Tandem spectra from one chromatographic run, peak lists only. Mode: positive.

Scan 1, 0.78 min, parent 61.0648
top (over 60%): 43.0536
mid (5 to 25%): 43.9092
low (up to 5%): 57.2055

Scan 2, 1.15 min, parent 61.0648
top (over 60%): 43.0547
high (25 to 60%): 41.0377,43.0183
mid (5 to 25%): 40.4923,50.9888
low (up to 5%): 51.9934

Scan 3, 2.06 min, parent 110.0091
top (over 60%): 49.0025,68.9938
mid (5 to 25%): 43.0529,61.0058,66.0182,69.9973,70.9883,73.0664,81.9381,95.9511
low (up to 5%): 40.9680,40.9886,42.0355,43.0160,45.0138,49.0449,55.0530,67.0189,69.0661,82.0385,84.9603,90.0054,93.0515,97.9961

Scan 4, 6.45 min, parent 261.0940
top (over 60%): 261.0945
mid (5 to 25%): 86.0924,87.0087,87.0989,100.9872,101.9867,126.0175,133.9436,181.9990,208.0104,216.9429,232.9873
low (up to 5%): 48.0770,84.9562,84.9875,86.9702,87.0496,88.0422,114.0600,114.9605,126.0795,130.9381,161.0089,162.0207,174.9941,200.0181,204.9783,233.0443

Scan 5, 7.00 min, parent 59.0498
top (over 60%): 59.0498
mid (5 to 25%): 40.4937,41.0413,44.0120
low (up to 5%): 44.0411

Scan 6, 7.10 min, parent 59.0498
top (over 60%): 59.0497
mid (5 to 25%): 41.0378,42.0330,43.0557
low (up to 5%): 56.8868

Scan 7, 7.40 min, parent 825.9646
top (over 60%): 825.9556
mid (5 to 25%): 693.9409
low (up to 5%): 80.9711,99.0032,166.0311,203.8504,395.4794,423.3497,447.9295,472.9213,529.2502,544.8466,548.0575,581.9030,583.1165,583.1638,583.2067,594.3261,601.4807,622.0058,655.8641,674.1434,701.9093,701.9696,721.0113,721.9313,723.8130,795.4715

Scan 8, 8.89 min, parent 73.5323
top (over 60%): 42.0330,53.0177
high (25 to 60%): 55.0524,59.0466
mid (5 to 25%): 42.0919,43.0558,60.0463,60.3771
low (up to 5%): 41.1925,42.1385,42.4982,43.0372,45.8237,46.4254,46.5034,47.9997,49.9833,50.2245,52.7678,53.0820,55.0831,55.4801,60.4144

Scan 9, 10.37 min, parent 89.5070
top (over 60%): 68.9950
high (25 to 60%): 49.0032
mid (5 to 25%): 49.9935,50.9966,53.0271,65.0374
low (up to 5%): 42.0312,48.0503,48.0703,49.0559,52.0344,54.9857,55.9387,65.9599,70.0008,70.0409,71.9425,73.0492,81.9322

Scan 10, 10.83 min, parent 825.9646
top (over 60%): 825.9651
mid (5 to 25%): 693.9382
low (up to 5%): 111.8916,136.0723,182.1349,315.1502,337.9051,469.3982,541.1532,562.9182,646.5812,670.9009,718.7158,795.9467,817.3652,820.6948

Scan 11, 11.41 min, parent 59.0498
top (over 60%): 59.0490
mid (5 to 25%): 40.4928,42.0326
low (up to 5%): 41.0365,42.5011,43.0322

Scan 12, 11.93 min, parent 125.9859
top (over 60%): 84.9605
mid (5 to 25%): 40.9696,43.0560,47.0468,58.9697,85.0111,88.0119,98.9735,107.9749
low (up to 5%): 42.0377,55.9337,56.9437,59.0502,68.9503,68.9773,69.0686,70.0607,80.9699,86.9640,100.9609,108.0397,109.9997

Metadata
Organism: Fraxinus excelsior
MS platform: 6520 Q-TOF LC/MS (Agilent)
Material: leaf
Genotype: tree genotype A
Health: low susceptibility to ash dieback (tolerant)
Extract: 80% methanol
Title: MetaboLights MTBLS372 - GNPS Metabolomic profiling of Fraxinus excelsior genotypes tolerant or susceptible to ash dieback disease reveals changes in iridoid glycosides
